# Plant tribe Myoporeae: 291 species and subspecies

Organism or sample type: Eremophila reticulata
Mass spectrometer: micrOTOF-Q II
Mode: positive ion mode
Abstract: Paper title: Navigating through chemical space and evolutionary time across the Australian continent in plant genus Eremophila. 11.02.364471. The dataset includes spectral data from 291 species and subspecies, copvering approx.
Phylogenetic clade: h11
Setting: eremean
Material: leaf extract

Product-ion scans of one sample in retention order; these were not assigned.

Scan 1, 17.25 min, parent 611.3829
mass_to_charge 81.0734 intensity 113
mass_to_charge 109.1003 intensity 171
mass_to_charge 123.1148 intensity 104
mass_to_charge 131.0820 intensity 95
mass_to_charge 143.0873 intensity 283
mass_to_charge 147.1133 intensity 163
mass_to_charge 157.0978 intensity 91
mass_to_charge 159.1160 intensity 131
mass_to_charge 173.1313 intensity 421
mass_to_charge 175.0775 intensity 101
mass_to_charge 189.0936 intensity 459
mass_to_charge 193.1882 intensity 95
mass_to_charge 199.1458 intensity 229
mass_to_charge 201.1644 intensity 147
mass_to_charge 205.1177 intensity 119
mass_to_charge 211.1467 intensity 171
mass_to_charge 229.1584 intensity 208
mass_to_charge 245.1524 intensity 190
mass_to_charge 247.1652 intensity 165
mass_to_charge 255.2159 intensity 450
mass_to_charge 273.1500 intensity 180
mass_to_charge 273.2253 intensity 177
mass_to_charge 275.1625 intensity 297
mass_to_charge 283.2095 intensity 181
mass_to_charge 301.2159 intensity 1000
mass_to_charge 302.2191 intensity 262
mass_to_charge 319.2224 intensity 130
mass_to_charge 575.3698 intensity 118

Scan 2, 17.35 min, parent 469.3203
mass_to_charge 99.0744 intensity 298
mass_to_charge 109.0988 intensity 321
mass_to_charge 119.1183 intensity 399
mass_to_charge 147.1198 intensity 369
mass_to_charge 163.1448 intensity 304
mass_to_charge 175.1382 intensity 351
mass_to_charge 177.1615 intensity 292
mass_to_charge 187.1476 intensity 643
mass_to_charge 189.1026 intensity 411
mass_to_charge 189.1682 intensity 971
mass_to_charge 191.1800 intensity 304
mass_to_charge 199.1471 intensity 506
mass_to_charge 201.1625 intensity 434
mass_to_charge 206.0145 intensity 393
mass_to_charge 207.1762 intensity 304
mass_to_charge 219.1723 intensity 327
mass_to_charge 235.1739 intensity 369
mass_to_charge 236.2042 intensity 345
mass_to_charge 423.3350 intensity 679
mass_to_charge 424.3230 intensity 1000
mass_to_charge 455.5022 intensity 321

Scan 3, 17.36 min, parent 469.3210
mass_to_charge 109.1006 intensity 145
mass_to_charge 147.1190 intensity 204
mass_to_charge 152.1169 intensity 124
mass_to_charge 163.1458 intensity 165
mass_to_charge 175.1559 intensity 122
mass_to_charge 177.1660 intensity 195
mass_to_charge 189.1602 intensity 562
mass_to_charge 190.1797 intensity 119
mass_to_charge 191.1491 intensity 139
mass_to_charge 193.1553 intensity 132
mass_to_charge 205.1590 intensity 163
mass_to_charge 207.1780 intensity 254
mass_to_charge 217.1576 intensity 534
mass_to_charge 219.1765 intensity 165
mass_to_charge 233.1568 intensity 540
mass_to_charge 235.1662 intensity 403
mass_to_charge 235.2113 intensity 165
mass_to_charge 236.1768 intensity 165
mass_to_charge 261.1723 intensity 150
mass_to_charge 405.3186 intensity 278
mass_to_charge 406.3282 intensity 132
mass_to_charge 407.3409 intensity 284
mass_to_charge 423.3303 intensity 1000
mass_to_charge 423.4502 intensity 193
mass_to_charge 424.3252 intensity 345
mass_to_charge 425.3360 intensity 462
mass_to_charge 435.3031 intensity 117
mass_to_charge 451.3275 intensity 117

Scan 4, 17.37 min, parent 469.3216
mass_to_charge 95.0855 intensity 154
mass_to_charge 107.0838 intensity 95
mass_to_charge 109.1044 intensity 96
mass_to_charge 119.0868 intensity 127
mass_to_charge 161.1349 intensity 161
mass_to_charge 173.1359 intensity 151
mass_to_charge 175.1451 intensity 106
mass_to_charge 176.1471 intensity 111
mass_to_charge 187.1181 intensity 104
mass_to_charge 187.1487 intensity 163
mass_to_charge 189.1647 intensity 537
mass_to_charge 199.1471 intensity 121
mass_to_charge 205.1599 intensity 413
mass_to_charge 207.1693 intensity 158
mass_to_charge 217.1601 intensity 437
mass_to_charge 231.1772 intensity 101
mass_to_charge 233.1514 intensity 391
mass_to_charge 235.1723 intensity 544
mass_to_charge 236.2157 intensity 96
mass_to_charge 253.1892 intensity 109
mass_to_charge 263.1674 intensity 168
mass_to_charge 271.2092 intensity 154
mass_to_charge 317.2146 intensity 111
mass_to_charge 405.3031 intensity 112
mass_to_charge 423.3250 intensity 1000
mass_to_charge 424.3372 intensity 299
mass_to_charge 451.3281 intensity 99
mass_to_charge 452.3116 intensity 98

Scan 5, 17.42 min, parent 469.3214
mass_to_charge 107.0871 intensity 58
mass_to_charge 119.0856 intensity 66
mass_to_charge 121.1063 intensity 69
mass_to_charge 147.1117 intensity 65
mass_to_charge 149.1308 intensity 71
mass_to_charge 161.1318 intensity 62
mass_to_charge 175.1487 intensity 181
mass_to_charge 189.1606 intensity 337
mass_to_charge 190.1717 intensity 64
mass_to_charge 191.1407 intensity 83
mass_to_charge 191.1796 intensity 113
mass_to_charge 193.1644 intensity 60
mass_to_charge 205.1578 intensity 258
mass_to_charge 207.1651 intensity 90
mass_to_charge 217.1568 intensity 387
mass_to_charge 227.1714 intensity 64
mass_to_charge 233.1562 intensity 304
mass_to_charge 235.1680 intensity 317
mass_to_charge 236.1694 intensity 78
mass_to_charge 245.2015 intensity 61
mass_to_charge 271.2026 intensity 95
mass_to_charge 317.2132 intensity 143
mass_to_charge 405.3150 intensity 258
mass_to_charge 406.3176 intensity 94
mass_to_charge 423.3260 intensity 1000
mass_to_charge 423.4617 intensity 75
mass_to_charge 424.3283 intensity 235
mass_to_charge 451.3141 intensity 177

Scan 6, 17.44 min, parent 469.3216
mass_to_charge 67.0939 intensity 64
mass_to_charge 133.0966 intensity 86
mass_to_charge 147.1158 intensity 90
mass_to_charge 175.1482 intensity 114
mass_to_charge 187.1508 intensity 96
mass_to_charge 189.1666 intensity 236
mass_to_charge 191.1689 intensity 91
mass_to_charge 193.1599 intensity 120
mass_to_charge 197.1313 intensity 76
mass_to_charge 205.1598 intensity 143
mass_to_charge 215.1418 intensity 89
mass_to_charge 217.1616 intensity 258
mass_to_charge 218.1614 intensity 71
mass_to_charge 233.1518 intensity 330
mass_to_charge 235.1698 intensity 456
mass_to_charge 236.1842 intensity 90
mass_to_charge 245.1879 intensity 80
mass_to_charge 253.1907 intensity 99
mass_to_charge 259.1863 intensity 93
mass_to_charge 263.1623 intensity 117
mass_to_charge 271.1941 intensity 63
mass_to_charge 317.2112 intensity 193
mass_to_charge 405.3156 intensity 155
mass_to_charge 423.3278 intensity 1000
mass_to_charge 424.3292 intensity 235
mass_to_charge 425.3288 intensity 70
mass_to_charge 451.3131 intensity 119
mass_to_charge 452.3298 intensity 71

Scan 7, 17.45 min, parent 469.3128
mass_to_charge 83.0589 intensity 129
mass_to_charge 95.0799 intensity 106
mass_to_charge 119.0848 intensity 107
mass_to_charge 175.1500 intensity 131
mass_to_charge 177.1295 intensity 96
mass_to_charge 187.1488 intensity 112
mass_to_charge 189.1671 intensity 249
mass_to_charge 191.1469 intensity 107
mass_to_charge 201.1622 intensity 172
mass_to_charge 205.1578 intensity 320
mass_to_charge 207.1728 intensity 259
mass_to_charge 217.1610 intensity 265
mass_to_charge 227.2176 intensity 123
mass_to_charge 229.1547 intensity 101
mass_to_charge 231.1737 intensity 103
mass_to_charge 233.1618 intensity 449
mass_to_charge 235.1748 intensity 211
mass_to_charge 236.1696 intensity 109
mass_to_charge 243.1742 intensity 110
mass_to_charge 253.2139 intensity 96
mass_to_charge 271.2056 intensity 158
mass_to_charge 299.1946 intensity 139
mass_to_charge 317.2108 intensity 172
mass_to_charge 365.2300 intensity 93
mass_to_charge 405.3229 intensity 214
mass_to_charge 423.3246 intensity 1000
mass_to_charge 424.3453 intensity 199
mass_to_charge 451.3441 intensity 132

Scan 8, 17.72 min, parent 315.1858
mass_to_charge 67.0532 intensity 112
mass_to_charge 81.0690 intensity 85
mass_to_charge 85.0275 intensity 74
mass_to_charge 109.1018 intensity 1000
mass_to_charge 133.1026 intensity 95
mass_to_charge 173.0923 intensity 72
mass_to_charge 207.1018 intensity 196
mass_to_charge 231.1032 intensity 55
mass_to_charge 248.1456 intensity 54

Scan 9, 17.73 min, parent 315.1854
mass_to_charge 67.0541 intensity 245
mass_to_charge 68.0547 intensity 43
mass_to_charge 81.0681 intensity 43
mass_to_charge 105.0926 intensity 31
mass_to_charge 109.1015 intensity 1000
mass_to_charge 110.1038 intensity 155
mass_to_charge 161.0964 intensity 42
mass_to_charge 187.0787 intensity 51
mass_to_charge 189.0962 intensity 43
mass_to_charge 193.0889 intensity 35
mass_to_charge 207.1039 intensity 74
mass_to_charge 213.1262 intensity 33
mass_to_charge 231.1099 intensity 50
mass_to_charge 245.1287 intensity 55
mass_to_charge 272.0161 intensity 43

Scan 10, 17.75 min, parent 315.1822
mass_to_charge 67.0546 intensity 177
mass_to_charge 81.0702 intensity 48
mass_to_charge 109.1012 intensity 1000
mass_to_charge 110.1054 intensity 108
mass_to_charge 143.0814 intensity 37
mass_to_charge 179.0736 intensity 31
mass_to_charge 189.0951 intensity 29
mass_to_charge 203.0368 intensity 32
mass_to_charge 207.1083 intensity 93
mass_to_charge 208.1082 intensity 38
mass_to_charge 209.1347 intensity 28
mass_to_charge 229.1228 intensity 36
mass_to_charge 231.1028 intensity 49
mass_to_charge 245.1208 intensity 32

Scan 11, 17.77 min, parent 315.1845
mass_to_charge 65.0364 intensity 36
mass_to_charge 67.0535 intensity 163
mass_to_charge 67.0811 intensity 38
mass_to_charge 81.0673 intensity 67
mass_to_charge 109.1022 intensity 1000
mass_to_charge 110.1036 intensity 85
mass_to_charge 110.1460 intensity 31
mass_to_charge 119.0840 intensity 30
mass_to_charge 169.1588 intensity 32
mass_to_charge 174.0652 intensity 33
mass_to_charge 183.1214 intensity 38
mass_to_charge 189.0884 intensity 59
mass_to_charge 190.0934 intensity 32
mass_to_charge 196.1324 intensity 27
mass_to_charge 203.1054 intensity 36
mass_to_charge 207.1020 intensity 171
mass_to_charge 208.1074 intensity 49
mass_to_charge 231.0998 intensity 42
mass_to_charge 233.1315 intensity 27
mass_to_charge 243.2061 intensity 34
mass_to_charge 315.1877 intensity 37

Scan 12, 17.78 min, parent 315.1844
mass_to_charge 67.0533 intensity 196
mass_to_charge 81.0703 intensity 54
mass_to_charge 91.0530 intensity 76
mass_to_charge 109.1019 intensity 1000
mass_to_charge 109.1431 intensity 46
mass_to_charge 110.1038 intensity 74
mass_to_charge 179.0659 intensity 38
mass_to_charge 185.1342 intensity 37
mass_to_charge 187.0767 intensity 49
mass_to_charge 189.0898 intensity 82
mass_to_charge 191.1053 intensity 55
mass_to_charge 207.1017 intensity 141
mass_to_charge 208.1053 intensity 45
mass_to_charge 231.1039 intensity 86
mass_to_charge 245.1109 intensity 37
mass_to_charge 315.1872 intensity 49
